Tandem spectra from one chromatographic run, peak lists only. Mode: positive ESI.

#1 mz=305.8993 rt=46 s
282.8832 1000; 208.8870 516; 254.8860 484; 284.8839 377; 190.8730 317; 253.8848 313; 227.9024 266; 236.9916 246; 283.8994 246; 158.0334 234

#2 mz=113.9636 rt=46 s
113.9627 1000; 90.9468 919; 91.0018 536; 90.0221 509

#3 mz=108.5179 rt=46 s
87.0045 1000; 98.0141 909; 96.0098 791; 90.9474 471; 99.0144 346; 86.0033 320; 87.8791 229; 99.8569 222; 104.0865 163; 100.0537 137

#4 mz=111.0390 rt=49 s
98.5127 1000; 96.5103 231; 90.5302 207; 105.7051 184; 89.5061 179; 99.5309 168; 87.0017 165; 99.0145 113; 108.7538 110; 109.1605 83

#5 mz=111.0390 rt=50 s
77.9984 1000; 99.0126 942; 87.0036 870; 96.0052 840; 97.0110 840; 93.0366 710; 97.0286 667; 98.9888 507

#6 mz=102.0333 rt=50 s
97.0290 1000; 88.0214 414; 100.0319 371; 90.9507 93

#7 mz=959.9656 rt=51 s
959.9604 1000; 492.9456 407; 840.6761 370; 957.9802 352; 414.4789 259; 554.0461 253; 859.4375 247; 740.9537 235; 937.0709 198; 678.7765 154

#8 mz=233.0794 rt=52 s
233.0799 1000; 107.9489 596; 217.1124 514; 211.9384 431; 170.9606 404; 162.0094 385; 125.0939 367; 173.0777 349

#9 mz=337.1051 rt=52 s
337.1077 1000; 308.1447 279; 199.8873 196; 318.9476 196; 150.1377 184; 301.9713 179; 310.9288 156; 319.3098 123; 162.0499 34

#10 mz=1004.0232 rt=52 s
943.9895 1000; 945.1992 292; 507.0902 256; 944.9590 256; 812.6642 231; 950.3658 205; 764.6799 200; 944.9946 190; 819.0125 174; 859.5308 159

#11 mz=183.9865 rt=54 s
159.9700 1000; 141.9611 452; 97.9666 318; 97.9846 244; 125.0271 208; 160.9764 201; 142.9617 194; 125.9870 191; 143.9976 191; 155.0662 180

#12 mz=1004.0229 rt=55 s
943.9962 1000; 304.9841 360; 902.7879 350; 945.0040 300; 337.1101 289; 901.2833 239; 205.0437 234; 565.8104 234; 892.6741 218; 783.6289 208

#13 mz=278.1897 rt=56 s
278.1901 1000; 204.0912 636; 174.0571 582; 260.1794 545; 173.1299 527; 194.9794 436; 233.0906 436; 163.1448 427; 208.9708 427; 219.1117 409

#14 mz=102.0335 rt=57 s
97.0272 1000; 88.0224 420; 91.0284 299; 79.0165 274; 97.1363 95

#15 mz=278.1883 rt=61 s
187.9895 1000; 213.9891 969; 233.1326 875; 225.0541 781; 218.1120 703

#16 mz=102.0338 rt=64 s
97.0265 1000; 88.0218 988; 79.0186 892; 91.0302 807

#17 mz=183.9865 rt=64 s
159.9695 1000; 84.9610 325; 125.9913 281; 143.9545 273; 87.0424 265; 129.0714 257; 143.1399 237; 162.0066 237; 97.9727 225; 132.9830 225

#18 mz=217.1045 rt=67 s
105.0329 1000; 158.0434 886; 107.0810 815; 121.0995 800; 176.9778 772; 133.0610 758; 183.1127 743; 204.0570 743; 166.1112 729; 201.1087 686

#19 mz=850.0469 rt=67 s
808.0091 1000; 804.8165 504; 847.9244 496; 550.7468 469; 320.9207 423; 785.8784 406; 243.9460 396; 712.8849 396; 226.9940 387; 236.9671 333

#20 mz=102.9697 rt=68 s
88.0226 1000; 79.0200 394; 97.0324 319

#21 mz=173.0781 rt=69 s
114.0925 1000; 109.0982 642; 111.0797 596; 137.0996 550; 97.0638 523; 156.0976 459; 148.9803 413; 95.0492 119

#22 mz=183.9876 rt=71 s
159.9699 1000; 140.0459 787; 125.9892 560; 113.9639 547; 156.1414 467; 139.0830 453; 143.9985 453; 155.0701 427; 165.0981 387; 84.9611 367

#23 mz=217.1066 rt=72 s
217.1028 1000; 197.9441 419; 105.0317 371; 93.0730 359; 123.0786 341; 200.9706 341; 139.8554 305; 197.0138 293; 195.9939 263; 195.9493 234

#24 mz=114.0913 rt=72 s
114.0922 1000; 111.5391 261

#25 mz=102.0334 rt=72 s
97.0287 1000; 88.0236 815; 91.0246 584; 79.0165 562

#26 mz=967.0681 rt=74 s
922.0054 1000; 321.9365 544; 790.0079 465; 511.8370 456; 413.0551 421; 922.9995 421; 556.8567 404; 824.1057 395; 229.9116 360; 923.3191 228

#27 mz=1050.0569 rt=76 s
129.0582 1000; 132.1151 631; 128.9654 546; 422.8578 508; 1029.9241 508; 345.1768 415; 790.0583 385; 822.9706 377; 960.8983 315; 773.9370 308

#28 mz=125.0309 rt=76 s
125.0321 1000; 108.0893 526; 107.0728 496; 97.0090 301; 102.9780 286; 84.9593 113

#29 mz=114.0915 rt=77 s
114.0919 1000; 103.0264 381

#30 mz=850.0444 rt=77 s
808.0093 1000; 809.0305 655; 850.0521 393; 745.3643 372; 547.9698 324; 460.9825 310; 655.9644 310; 563.9485 262; 737.2347 248; 763.9536 234

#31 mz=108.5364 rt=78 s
96.0070 1000; 102.0360 431; 87.9238 385; 89.0608 277; 98.8858 169

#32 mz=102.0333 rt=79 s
99.5322 1000; 97.0273 395; 90.5236 330; 88.0212 320; 76.2803 280; 91.5526 115

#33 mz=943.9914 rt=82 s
943.9878 1000; 822.5364 167; 481.0518 152; 704.6178 142; 588.7785 139; 572.8298 136; 711.6165 121; 797.7256 118; 406.7559 115; 888.1351 115

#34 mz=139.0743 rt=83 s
139.0754 1000; 119.9449 742; 102.9698 613; 84.9597 484; 121.9695 473; 98.9570 430; 116.9635 419; 120.9791 151

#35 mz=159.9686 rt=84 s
159.9698 1000; 150.0692 447; 131.9785 379; 141.9555 318; 106.9431 288

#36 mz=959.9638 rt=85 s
959.9648 1000; 760.0077 343; 920.5057 343; 780.1540 315; 674.9120 287; 280.8527 252; 622.7410 252; 634.5988 245; 852.7994 238; 608.8642 224

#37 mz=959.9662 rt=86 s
959.9595 1000; 335.9102 307; 947.2050 307; 229.9206 286; 691.9478 275; 456.9621 259; 917.6615 259; 623.6642 233; 684.7970 233; 701.2082 212

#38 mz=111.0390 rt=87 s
96.0110 1000; 106.0324 590; 79.0182 461; 99.0124 385; 87.0017 365; 74.9871 333; 99.8808 167; 75.0008 109

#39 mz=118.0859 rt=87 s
118.0873 1000; 110.2077 311

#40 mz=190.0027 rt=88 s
167.9791 1000; 177.0942 640; 154.9696 568; 145.9987 480; 144.0190 464; 173.0619 424; 143.9939 416; 84.9629 408; 125.0982 408; 85.9627 384

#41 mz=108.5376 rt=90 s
98.0121 1000; 90.9469 746; 98.8800 305

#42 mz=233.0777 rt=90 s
233.0813 1000; 210.1507 556; 213.9168 530; 216.8284 325; 205.0125 291; 217.1329 145; 214.7987 137

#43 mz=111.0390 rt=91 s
100.0319 1000; 99.0165 984; 88.0228 923; 87.0017 831; 106.0345 831

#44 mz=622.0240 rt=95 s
622.0310 1000; 458.7231 437; 429.8892 403; 246.9265 386; 413.0428 370; 256.9060 353; 170.9760 328; 470.7223 311; 539.9995 311; 367.2278 302

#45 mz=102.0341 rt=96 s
99.5291 1000; 88.0237 809; 79.0185 800; 97.0285 518; 80.3705 418; 80.4311 145

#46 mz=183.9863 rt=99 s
159.9697 1000; 141.9577 383; 156.1374 266; 113.9646 224; 177.9843 214; 106.9433 201; 84.9611 198; 154.9919 195; 148.9755 185; 161.9776 175

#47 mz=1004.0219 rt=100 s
943.9910 1000; 924.9088 364; 944.9976 326; 468.8311 295; 274.0780 288; 752.7097 280; 923.2288 280; 944.0468 280; 520.7084 265; 510.8572 258

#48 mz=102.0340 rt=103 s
79.0159 1000; 88.0208 842; 88.0429 576; 97.0273 489; 98.0318 417; 91.0284 403; 84.9593 295; 97.1265 137; 88.0768 115; 89.9542 108

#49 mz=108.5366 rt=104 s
90.9463 1000; 87.0035 973; 105.0154 596; 98.0141 514; 81.0313 395

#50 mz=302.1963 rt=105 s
302.1960 1000; 284.2614 298; 260.9013 262; 225.1468 257; 274.9244 257; 102.0904 246; 95.0841 225; 191.1813 209; 283.2032 209; 168.1106 199

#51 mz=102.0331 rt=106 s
97.0268 1000; 79.0147 454

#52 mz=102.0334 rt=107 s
88.0240 1000; 99.5301 992; 90.5271 608; 97.0285 584; 79.0182 520; 97.5305 480; 99.5989 288

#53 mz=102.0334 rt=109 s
100.0358 1000; 79.0181 947; 88.0219 856; 97.0286 553; 84.9611 333; 91.0227 144

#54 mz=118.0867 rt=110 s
118.0843 1000; 118.0324 240; 116.9678 190; 118.3674 143; 118.5599 97; 118.3414 55

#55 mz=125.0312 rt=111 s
93.9901 1000

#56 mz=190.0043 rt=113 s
143.9967 1000; 177.0862 646; 143.9760 591; 151.0719 555; 84.9574 473; 125.9869 418; 167.9808 309; 115.8953 55

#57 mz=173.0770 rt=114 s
173.0805 1000; 155.1032 415; 114.0939 381; 84.9648 313

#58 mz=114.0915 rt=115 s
114.0939 1000; 91.5374 703

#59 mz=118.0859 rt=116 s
118.0889 1000; 99.9503 361; 99.0421 260

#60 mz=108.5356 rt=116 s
98.5115 1000; 87.0016 249

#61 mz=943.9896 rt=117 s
943.9932 1000; 847.0735 192; 595.3621 166; 456.9323 159; 706.5773 146; 864.5083 146; 593.0216 129; 851.3199 122; 283.7352 106; 803.9030 76

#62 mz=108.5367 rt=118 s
96.0110 1000; 99.0164 926; 99.9940 352

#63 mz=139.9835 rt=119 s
139.9839 1000; 120.9792 273; 116.9644 263; 98.9571 239; 102.9659 234; 82.0275 224; 93.0672 219; 118.8675 200; 121.9849 176

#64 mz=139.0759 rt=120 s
120.9783 1000; 84.9582 688; 116.9679 542; 121.9761 440; 102.9699 367

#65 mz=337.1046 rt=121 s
337.1059 1000; 279.2261 401; 296.9074 230; 334.9090 178; 294.9171 158; 163.9227 92

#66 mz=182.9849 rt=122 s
159.9694 1000; 141.9582 478; 136.0681 295; 162.0978 277; 97.9668 259; 160.9759 259; 156.1362 250; 179.9868 241; 182.9809 228; 140.1141 210

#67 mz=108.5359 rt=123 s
98.5121 1000; 87.0026 789; 90.9468 468; 98.5363 110

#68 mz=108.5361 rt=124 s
87.0023 1000; 90.9468 366; 107.0275 191; 96.0090 145; 98.8839 107

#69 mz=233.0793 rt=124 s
233.0780 1000; 153.0969 558; 197.0807 426; 215.1278 295; 206.0211 262; 206.1467 238

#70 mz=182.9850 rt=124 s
159.9686 1000; 141.9603 438; 177.9709 395; 97.9660 375; 130.9710 315; 131.9694 243; 148.9827 219; 161.9687 215; 113.9626 211; 162.0066 207

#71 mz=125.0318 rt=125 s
125.0304 1000; 110.8410 861

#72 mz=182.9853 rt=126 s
159.9692 1000; 141.9579 663; 177.9781 419; 159.0547 413; 155.0685 406; 97.8665 387; 164.0856 344; 123.9468 337; 156.1398 294; 139.0970 281

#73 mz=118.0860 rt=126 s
118.0857 1000

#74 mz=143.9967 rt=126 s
127.0423 1000; 135.9730 924; 118.0280 894; 125.9825 727; 126.1074 712; 143.9951 712; 116.9657 697; 107.0830 682; 84.9574 576; 91.8915 182

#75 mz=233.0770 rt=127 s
174.0124 1000; 167.9559 787; 153.0919 731; 116.0237 719; 215.9625 708; 202.9510 663; 215.0432 596; 105.0357 506; 184.2173 506; 144.0356 438

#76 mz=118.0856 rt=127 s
118.0858 1000; 117.9675 404

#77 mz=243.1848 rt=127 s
243.1824 1000; 102.0915 947; 233.9349 421; 123.1185 310; 177.1100 298; 124.9648 292; 167.0990 269; 221.0343 257; 214.9762 234; 177.9788 181

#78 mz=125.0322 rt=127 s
88.0208 1000; 125.0316 754

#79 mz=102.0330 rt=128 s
88.0249 1000; 79.0169 546; 97.0284 461; 84.9580 446; 89.0252 346

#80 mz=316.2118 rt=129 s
149.0606 1000; 316.2165 543; 150.0644 500; 216.1232 464; 278.9801 450; 276.9253 400; 159.1148 343; 274.9274 343; 139.1040 336; 130.9482 322

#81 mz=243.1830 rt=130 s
102.0916 1000; 156.0727 551; 191.0245 551; 202.0627 508; 217.0389 424; 243.1813 424; 93.0672 365

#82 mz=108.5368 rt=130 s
98.5133 1000; 90.9449 279; 97.5147 192; 101.5165 115

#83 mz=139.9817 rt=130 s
139.9823 1000; 84.9592 674; 136.9600 468; 115.9745 447; 131.9740 433; 116.9656 411; 123.0874 404; 118.9737 312; 102.9739 184

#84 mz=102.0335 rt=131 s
102.0360 1000; 97.0265 910; 81.0152 820; 88.0264 795; 84.9556 667; 99.8788 513; 88.0786 154

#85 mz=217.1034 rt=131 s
215.0200 1000; 194.9849 737; 163.0737 671; 183.1289 671; 181.0874 605; 130.9415 566; 183.0966 448

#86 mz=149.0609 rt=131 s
127.0334 1000; 137.9973 947; 130.9915 544; 86.9609 105

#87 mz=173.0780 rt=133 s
173.0804 1000; 149.9451 643; 110.0033 482; 153.0895 464; 155.1057 348; 109.1169 339; 156.1125 330; 131.9260 205; 146.0587 116

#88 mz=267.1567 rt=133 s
209.1115 1000; 123.1470 560; 227.1977 542; 249.1776 523; 125.0960 477; 267.1571 477; 148.0524 422; 80.9472 404; 221.9989 330; 167.1068 312

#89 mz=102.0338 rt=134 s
100.0298 1000; 97.0272 884; 88.0222 732

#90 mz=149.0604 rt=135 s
149.0608 1000; 131.9739 450; 132.0744 397; 130.0194 374; 120.0254 229

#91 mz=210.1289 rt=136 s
149.0609 1000; 116.0044 562; 170.0180 547; 135.1027 477; 151.0938 406; 109.0649 391; 181.0043 375; 190.9914 352; 152.0482 102

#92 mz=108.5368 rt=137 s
98.5108 1000; 99.0104 391

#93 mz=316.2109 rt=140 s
316.2120 1000; 149.0600 448; 102.0894 348; 233.0054 343; 239.8585 229; 223.0279 194

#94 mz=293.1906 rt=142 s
293.1909 1000; 193.1388 602; 123.1199 333; 202.1070 304; 102.0902 217; 149.0967 201; 103.0936 184; 123.1381 159; 81.0670 155; 95.0646 155

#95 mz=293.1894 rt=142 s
293.1888 1000; 102.0922 726; 193.1422 376; 202.1065 244; 171.1266 224; 145.0524 214; 270.8814 182; 229.2306 168; 81.0688 165; 123.1184 162

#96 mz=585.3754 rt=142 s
585.3703 1000; 102.0901 608; 202.1095 567; 171.1006 351; 550.5084 333; 247.9332 316; 557.1751 287; 465.0544 281; 526.2247 281; 447.1054 269

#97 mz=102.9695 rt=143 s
88.0242 1000; 97.5323 597; 90.5263 446; 99.5293 446; 100.0337 417; 88.5082 410

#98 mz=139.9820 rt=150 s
139.9844 1000; 117.9676 506; 120.9814 299; 84.9611 281; 116.9679 244

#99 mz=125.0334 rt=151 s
125.0345 1000; 124.0881 482; 124.1152 401; 125.0029 387; 125.0582 380

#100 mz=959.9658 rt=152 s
959.9747 1000; 522.7247 628; 129.0468 573; 332.9731 573; 511.8419 473; 522.8247 454; 391.9353 382; 950.4944 364; 769.9442 345; 523.3795 327

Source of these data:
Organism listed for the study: Homo sapiens
Instrument: maXis
Preparation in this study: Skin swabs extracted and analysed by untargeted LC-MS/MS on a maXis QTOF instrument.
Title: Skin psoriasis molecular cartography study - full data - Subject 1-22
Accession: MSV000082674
